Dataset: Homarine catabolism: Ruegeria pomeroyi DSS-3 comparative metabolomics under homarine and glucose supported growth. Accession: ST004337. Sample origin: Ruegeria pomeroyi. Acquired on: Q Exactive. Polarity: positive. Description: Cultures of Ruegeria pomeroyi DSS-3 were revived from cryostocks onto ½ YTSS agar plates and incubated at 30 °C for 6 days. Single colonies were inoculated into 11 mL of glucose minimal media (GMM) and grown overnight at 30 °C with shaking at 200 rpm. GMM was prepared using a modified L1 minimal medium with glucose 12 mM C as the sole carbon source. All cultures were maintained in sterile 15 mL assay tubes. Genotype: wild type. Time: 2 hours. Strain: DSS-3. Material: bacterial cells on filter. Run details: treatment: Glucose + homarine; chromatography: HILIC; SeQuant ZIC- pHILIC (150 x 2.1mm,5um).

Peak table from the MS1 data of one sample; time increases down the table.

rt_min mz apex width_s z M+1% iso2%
8.05 140.1461 2.9e4 10 - - -
8.05 147.0664 2.3e4 10 - - -
8.05 192.0963 2.3e4 5 - - -
8.05 420.3318 2.1e4 24 - - -
8.05 257.1497 1.9e4 40 - - -
8.05 119.0715 1.9e4 4 - - -
8.05 226.0534 1.6e4 10 - - -
8.07 121.0399 7.3e4 10 - - -
8.07 146.0601 3.2e4 12 - - -
8.07 358.1221 3.1e4 13 - - -
8.07 336.1401 3.0e4 26 - - -
8.07 113.0002 2.7e4 9 - - -
8.07 187.0367 2.6e4 11 - - -
8.07 209.1227 2.4e4 9 - - -
8.07 397.2697 2.3e4 31 - - -
8.07 111.0808 1.9e4 34 - - -
8.07 211.1078 1.5e4 21 - - -
8.08 184.0718 6.4e4 9 - - -
8.08 120.0658 3.6e4 35 - - -
8.08 159.0917 3.2e4 12 - - -
8.08 173.0922 2.2e4 26 - - -
8.08 209.0185 2.2e4 7 - - -
8.08 244.1909 2.0e4 50 - - -
8.08 259.1476 1.9e4 19 - - -
8.08 224.1644 1.7e4 25 - - -
8.10 92.1315 4.2e4 12 - - -
8.10 342.2023 3.1e4 18 - - -
8.10 754.2872 1.8e4 14 - - -
8.10 305.1083 1.8e4 6 - - -
8.12 337.9829 5.2e4 15 - - -
8.12 137.1302 5.2e4 11 - - -
8.12 335.9852 4.3e4 14 - - -
8.12 142.8693 3.7e4 21 - - -
8.13 140.0819 1.0e5 4 - - -
8.13 137.0822 6.4e4 8 - - -
8.13 123.0667 5.2e4 7 - - -
8.13 176.1111 3.9e4 13 - - -
8.13 154.0976 3.9e4 5 - - -
8.13 164.0923 2.8e4 15 - - -
8.13 141.0771 2.8e4 7 - - -
8.13 396.9160 2.7e4 48 - - -
8.13 150.1026 2.1e4 11 - - -
8.13 189.1234 2.0e4 34 - - -
8.15 93.1378 1.5e5 13 - - -
8.15 158.0812 1.0e5 18 - - -
8.15 148.0605 3.0e4 20 - - -
8.15 439.8912 2.2e4 11 - - -
8.17 391.9605 2.5e4 42 - - -
8.17 169.0972 2.4e4 18 - - -
8.17 469.9383 1.6e4 24 - - -
8.18 167.9219 3.2e4 22 - - -
8.18 152.0707 1.9e4 22 - - -
8.18 162.1278 1.8e4 21 - - -
8.18 210.0584 1.7e4 38 - - -
8.18 157.1701 1.7e4 6 - - -
8.20 164.1071 1.7e4 9 - - -
8.20 304.2847 1.6e4 15 - - -
8.21 140.8713 3.3e4 18 - - -
8.21 680.4797 1.7e4 33 - - -
8.23 131.1564 2.3e4 41 - - -
8.23 320.8008 1.6e4 11 - - -
8.24 180.1020 2.2e4 22 - - -
8.24 193.1337 2.2e4 49 - - -
8.24 288.2897 1.8e4 33 - - -
8.26 355.3682 2.0e4 23 - - -
8.28 610.6994 3.6e4 17 - - -
8.29 315.8453 2.7e4 20 - - -
8.29 612.6969 2.4e4 14 - - -
8.29 601.7477 1.8e4 12 - - -
8.31 124.1011 9.2e4 9 - - -
8.31 336.3261 3.2e4 35 - - -
8.32 608.7010 2.6e4 17 - - -
8.32 398.3741 1.7e4 26 - - -
8.34 317.8433 2.7e4 16 - - -
8.34 162.1125 2.6e4 14 - - -
8.34 313.9834 1.8e4 10 - - -
8.34 475.2976 1.6e4 19 - - -
8.34 125.0963 1.6e4 11 - - -
8.36 98.9846 3.5e4 32 - - -
8.36 193.1588 2.4e4 15 - - -
8.38 607.7422 4.7e4 11 - - -
8.38 249.1234 2.6e4 36 - - -
8.38 510.7893 2.4e4 9 - - -
8.38 140.0108 1.8e4 26 - - -
8.39 197.0398 1.2e5 17 - - -
8.39 199.0377 1.2e5 21 - - -
8.39 605.7441 5.7e4 15 - - -
8.39 114.9869 5.4e4 15 - - -
8.39 310.8899 4.9e4 14 - - -
8.39 117.1138 4.3e4 21 - - -
8.39 506.7934 4.2e4 12 - - -
8.39 603.7462 3.9e4 15 - - -
8.39 511.7487 2.9e4 17 - - -
8.41 116.9848 6.5e4 14 - - -
8.41 312.8878 4.3e4 15 - - -
8.41 508.7917 4.3e4 16 - - -
8.41 504.7949 2.1e4 20 - - -
8.41 609.7398 2.0e4 11 - - -
8.41 308.8918 1.7e4 12 - - -
8.41 131.1651 1.6e4 10 - - -
8.42 513.7469 2.6e4 17 - - -
8.42 314.8858 1.5e4 11 - - -
8.44 152.1070 1.9e4 30 - - -
8.44 275.1752 1.7e4 20 - - -
8.44 243.9581 1.6e4 13 - - -
8.46 126.0529 1.6e4 21 - - -
8.46 270.0832 1.5e4 12 - - -
8.47 128.1435 4.3e4 18 - - -
8.49 111.0557 1.7e5 4 - - -
8.49 156.0769 1.7e5 5 - - -
8.49 152.0819 1.6e5 6 - - -
8.49 138.0663 1.5e5 4 - - -
8.49 164.0929 1.5e5 4 - - -
8.49 84.0562 1.5e5 4 - - -
8.49 153.0772 1.5e5 4 - - -
8.49 109.0764 1.4e5 6 - - -
8.49 145.0972 1.4e5 4 - - -
8.49 150.1026 1.3e5 9 - - -
8.49 141.0659 1.3e5 4 - - -
8.49 129.0660 1.2e5 4 - - -
8.49 81.0454 1.2e5 23 - - -
8.49 220.1190 1.1e5 7 - - -
8.49 206.1034 1.0e5 5 - - -
8.49 123.0406 9.8e4 26 - - -
8.49 99.0922 9.7e4 5 - - -
8.49 127.0504 9.6e4 4 - - -
8.49 143.0814 9.4e4 4 - - -
8.49 202.1803 9.3e4 5 - - -
8.49 91.0508 9.0e4 7 - - -
8.49 164.0669 8.9e4 40 - - -
8.49 168.0769 8.9e4 6 - - -
8.49 69.0455 8.8e4 4 - - -
8.49 103.0506 8.8e4 5 - - -
8.49 129.1024 8.6e4 8 - - -
8.49 139.0867 8.5e4 10 - - -
8.49 195.0879 8.4e4 4 - - -
8.49 172.1087 8.4e4 6 - - -
8.49 176.0918 8.3e4 43 - - -
8.49 127.0616 8.1e4 4 - - -
8.49 202.1085 8.1e4 7 - - -
8.49 100.0874 8.0e4 4 - - -
8.49 96.0561 8.0e4 6 - - -
8.49 85.0402 7.5e4 6 - - -
8.49 233.1137 7.2e4 7 - - -
8.49 232.1194 6.7e4 14 - - -
8.49 147.0765 6.6e4 5 - - -
8.49 117.0487 6.6e4 4 - - -
8.49 111.0669 6.6e4 4 - - -
8.49 113.0461 6.5e4 18 - - -
8.49 159.0765 6.5e4 10 - - -
8.49 89.0351 6.4e4 6 - - -
8.49 134.0714 6.4e4 8 - - -
8.49 130.0613 6.1e4 6 - - -
8.49 100.0398 6.1e4 38 - - -
8.49 218.1033 6.0e4 4 - - -
8.49 133.0609 5.8e4 4 - - -
8.49 155.0815 5.2e4 5 - - -
8.49 246.1346 5.0e4 9 - - -
8.49 115.0505 5.0e4 6 - - -
8.49 188.0928 5.0e4 6 - - -
8.49 268.1041 4.9e4 5 - - -
8.49 198.1236 4.5e4 4 - - -
8.49 107.0608 4.5e4 6 - - -
8.49 76.0764 3.7e4 12 - - -
8.49 85.0515 3.6e4 75 - - -
8.49 133.0762 3.6e4 9 - - -
8.49 160.1081 3.6e4 4 - - -
8.49 84.0450 3.6e4 8 - - -
8.49 105.0676 3.6e4 13 - - -
8.49 121.0762 3.4e4 7 - - -
8.49 153.0659 3.3e4 4 - - -
8.49 170.1289 2.8e4 4 - - -
8.49 263.1242 2.8e4 13 - - -
8.49 275.1243 2.8e4 6 - - -
8.49 293.1344 2.8e4 17 - - -
8.49 216.0965 2.4e4 10 - - -
8.49 137.0459 2.2e4 10 - - -
8.49 72.0451 2.2e4 16 - - -
8.49 228.1233 2.1e4 7 - - -
8.49 245.1498 2.0e4 44 - - -
8.50 165.9240 3.7e4 35 - - -
8.52 124.8975 1.6e5 10 - - -
8.54 337.9830 5.4e4 10 - - -
8.54 335.9851 4.6e4 10 - - -
8.54 106.0529 3.5e4 6 - - -
8.54 439.8910 1.9e4 11 - - -
8.54 173.1285 1.8e4 34 - - -
8.54 89.0603 1.6e4 9 - - -
8.54 182.0674 1.6e4 12 - - -
8.55 138.9689 4.0e4 41 - - -
8.55 140.8713 4.0e4 10 - - -
8.55 119.0835 3.6e4 28 - - -
8.55 109.1016 2.9e4 77 - - -
8.55 198.1280 2.2e4 53 - - -
8.57 182.1538 2.2e4 21 - - -
8.57 199.1806 2.1e4 16 - - -
8.57 172.1332 2.1e4 22 - - -
8.57 469.9380 1.9e4 18 - - -
8.57 250.1778 1.8e4 8 - - -
8.58 266.0748 9.8e4 10 - - -
8.58 250.0510 9.6e4 31 - - -
8.58 261.1213 9.5e4 12 - - -
8.58 316.1883 5.4e4 11 - - -
8.58 176.0707 3.9e4 17 - - -
8.58 474.8937 2.7e4 26 - - -
8.58 199.1270 2.3e4 12 - - -
8.58 302.1465 2.2e4 5 - - -
8.58 140.1070 1.7e4 44 - - -
8.60 128.9537 4.5e4 8 - - -
8.60 62.9825 3.4e4 14 - - -
8.60 266.1000 2.9e4 15 - - -
8.60 275.1754 2.2e4 19 - - -
8.60 115.0950 2.1e4 77 - - -
8.62 138.0914 7.4e4 128 - - -
8.62 398.1395 5.2e4 9 - - -
8.62 135.0441 5.1e4 20 - - -
8.62 400.8873 4.9e4 23 1 27 -
8.62 120.0658 3.8e4 36 - - -
8.62 182.0480 3.2e4 15 - - -
8.62 180.1019 1.9e4 5 - - -
8.62 218.9365 1.8e4 7 - - -
8.63 104.0373 2.5e4 56 - - -
8.63 149.0597 2.1e4 32 - - -
8.63 216.0667 2.1e4 22 - - -
8.63 94.0456 2.0e4 43 - - -
8.63 147.0804 1.9e4 11 - - -
8.65 106.0753 3.3e4 20 - - -
8.65 162.0501 2.9e4 9 - - -
8.65 478.8649 2.5e4 25 - - -
8.65 164.1071 2.2e4 17 - - -
8.65 397.2695 2.0e4 21 - - -
8.65 140.0374 2.0e4 13 - - -
8.66 172.1161 1.5e5 179 - - -
8.66 445.1649 3.4e4 18 - - -
8.66 176.0328 3.3e4 17 - - -
8.66 96.0813 3.1e4 19 - - -
8.66 198.1126 2.2e4 46 - - -
8.66 206.0812 1.9e4 9 - - -
8.66 63.0642 1.6e4 7 - - -
8.68 224.1281 1.2e5 15 - - -
8.68 88.1126 1.1e5 9 - - -
8.68 208.1333 7.6e4 13 - - -
8.68 180.0444 5.6e4 33 - - -
8.68 249.1962 3.9e4 38 - - -
8.68 66.0346 3.6e4 15 - - -
8.68 278.9031 3.2e4 10 - - -
8.68 179.1624 2.7e4 17 - - -
8.68 85.1328 2.3e4 9 - - -
8.68 251.2231 1.7e4 14 - - -
8.70 196.0637 4.1e4 11 - - -
8.70 95.0860 3.6e4 87 - - -
8.70 142.0802 3.6e4 17 - - -
8.70 134.0966 1.9e4 24 - - -
8.70 133.0634 1.9e4 48 - - -
8.71 216.1068 5.6e4 18 - - -
8.71 171.1380 2.3e4 65 - - -
8.71 105.0681 2.1e4 10 - - -
8.71 140.9591 2.1e4 14 - - -
8.73 292.0356 8.0e4 21 - - -
8.73 328.0854 4.6e4 11 - - -
8.73 159.1129 4.4e4 19 - - -
8.73 73.0849 4.2e4 19 - - -
8.73 347.0567 3.6e4 13 - - -
8.73 330.0864 2.9e4 11 - - -
8.73 352.2595 2.8e4 24 - - -
8.73 122.5473 2.6e4 38 - - -
8.73 204.1139 2.5e4 19 - - -
8.73 226.7853 2.3e4 21 - - -
8.73 342.2023 1.8e4 30 - - -
8.73 288.2896 1.8e4 41 - - -
8.73 156.1384 1.8e4 56 - - -
8.73 123.9626 1.7e4 19 - - -
8.74 203.1026 9.7e4 30 - - -
8.74 91.0296 9.2e4 55 - - -
8.74 113.0326 8.9e4 12 - - -
8.74 176.0390 8.5e4 17 - - -
8.74 196.0807 5.5e4 12 - - -
8.74 190.0127 3.6e4 15 - - -
8.74 349.9943 2.9e4 15 - - -
8.74 87.0640 2.9e4 25 - - -
8.74 179.1260 2.6e4 21 - - -
8.74 165.1388 1.8e4 19 - - -
8.74 131.1653 1.8e4 21 - - -
8.74 213.1233 1.7e4 13 - - -
8.74 272.1422 1.5e4 13 - - -
8.76 195.0083 5.7e4 16 - - -
8.76 272.1331 5.1e4 12 - - -
8.76 178.0331 3.7e4 17 - - -
8.76 852.1788 3.1e4 17 - - -
8.76 128.1071 2.8e4 32 - - -
8.76 98.0907 2.3e4 22 - - -
8.76 121.0762 1.8e4 43 - - -
8.76 244.2637 1.8e4 10 - - -
8.76 108.0567 1.6e4 24 - - -
8.77 200.1121 1.1e5 18 - - -
8.77 199.0182 9.0e4 11 - - -
8.77 139.0583 8.7e4 14 - - -
8.77 280.1833 5.9e4 12 - - -
8.77 79.1254 5.8e4 21 - - -
8.77 388.1236 4.3e4 13 - - -
8.77 236.0729 4.2e4 27 - - -
8.77 136.9709 3.7e4 39 - - -
8.77 415.1910 3.0e4 12 - - -
8.77 339.1217 3.0e4 25 - - -
8.77 153.0539 2.7e4 18 - - -
8.77 219.0659 2.3e4 6 - - -
8.77 255.1201 2.3e4 9 - - -
8.77 355.3682 2.1e4 27 - - -
8.77 400.2441 1.9e4 78 - - -
8.77 259.1476 1.7e4 9 - - -
8.77 123.9171 1.6e4 8 - - -
8.79 213.1070 8.9e4 14 - - -
8.79 156.0381 8.8e4 15 - - -
8.79 639.1760 2.8e4 7 - - -
8.79 198.1279 2.6e4 24 - - -
8.79 371.0227 1.8e4 6 - - -
8.79 98.0969 1.7e4 28 - - -
8.79 102.0554 1.6e4 38 - - -
8.80 82.9455 5.9e4 24 - - -
8.80 170.1004 4.0e4 23 - - -
8.80 167.1632 3.5e4 17 - - -
8.80 284.1968 3.4e4 26 - - -
8.80 199.1693 2.3e4 67 - - -
8.80 234.9948 2.0e4 7 - - -
8.80 150.0914 1.9e4 21 - - -
8.80 351.9914 1.9e4 15 - - -
8.80 256.2272 1.9e4 26 - - -
8.80 308.0097 1.8e4 13 - - -
8.80 316.2846 1.7e4 19 - - -
8.80 186.1853 1.7e4 33 - - -
8.82 80.9485 1.5e5 23 - - -
8.82 106.0529 3.9e4 15 - - -
8.82 198.1853 3.6e4 95 - - -
8.82 96.9223 3.5e4 26 - - -
8.82 294.0325 3.1e4 20 - - -
8.82 258.0025 2.3e4 8 - - -
8.82 198.1235 2.1e4 19 - - -
8.82 142.1169 2.0e4 36 - - -
8.82 72.0451 1.9e4 27 - - -
8.84 128.0708 4.7e4 51 - - -
8.84 163.0754 3.3e4 68 - - -
8.84 194.0134 3.3e4 17 - - -
8.84 464.1622 3.2e4 8 - - -
8.84 112.0760 2.4e4 26 - - -
8.84 159.0764 1.9e4 20 - - -
8.85 95.0609 1.2e5 54 - - -
8.85 442.1805 1.1e5 16 1 37 -
8.85 148.0969 6.1e4 32 - - -
8.85 120.0810 4.0e4 17 - - -
8.85 229.1992 3.4e4 82 - - -
8.85 754.2863 3.3e4 14 - - -
8.85 371.3265 2.0e4 22 - - -
8.85 183.1016 1.8e4 20 - - -
8.85 278.2111 1.7e4 20 - - -
8.85 128.0819 1.6e4 9 - - -
8.85 144.1383 1.6e4 33 - - -
8.85 214.1437 1.6e4 15 - - -
8.85 278.2025 1.6e4 17 - - -
8.87 256.1656 3.9e4 19 - - -
8.87 327.0904 3.9e4 15 - - -
8.87 148.0344 1.7e4 12 - - -
8.87 65.0267 1.7e4 35 - - -
8.87 308.0909 1.7e4 13 - - -
8.87 152.1070 1.7e4 7 - - -
8.87 151.0866 1.6e4 21 - - -
8.88 153.0904 6.2e4 23 - - -
8.88 117.1138 5.5e4 20 - - -
8.88 317.1108 4.3e4 17 - - -
8.88 188.1281 1.9e4 25 - - -
8.88 148.0394 1.8e4 22 - - -
8.88 178.0579 1.5e4 9 - - -
8.90 299.1001 2.7e4 14 - - -
8.90 211.1693 2.3e4 83 - - -
8.90 321.0822 2.0e4 10 - - -
8.90 343.0641 1.6e4 6 - - -
8.90 193.0948 1.6e4 7 - - -
8.91 138.9066 1.9e4 12 - - -
8.91 156.1383 1.8e4 5 - - -
8.91 244.2634 1.6e4 11 - - -
8.93 305.1083 7.0e4 17 - - -
8.93 129.1024 6.9e4 17 - - -
8.93 313.1757 2.5e4 42 - - -
8.93 199.1805 2.1e4 58 - - -
8.93 244.1908 1.8e4 33 - - -
8.93 175.1482 1.6e4 9 - - -
8.93 172.1526 1.6e4 8 - - -
8.95 392.2874 2.4e4 38 - - -
8.95 124.0759 2.0e4 77 - - -
8.95 140.0107 1.8e4 18 - - -
8.95 167.1067 1.6e4 25 - - -
8.96 243.2068 2.4e4 86 - - -
8.98 244.1180 8.1e4 27 - - -
8.98 226.1074 4.5e4 22 - - -
8.98 114.0553 2.9e4 13 - - -
8.98 84.0814 1.8e4 27 - - -
8.99 339.3452 1.0e5 80 - - -
8.99 166.0724 5.4e4 13 - - -
8.99 198.1125 3.1e4 12 - - -
8.99 111.0808 2.0e4 44 - - -
8.99 493.3273 1.8e4 22 - - -
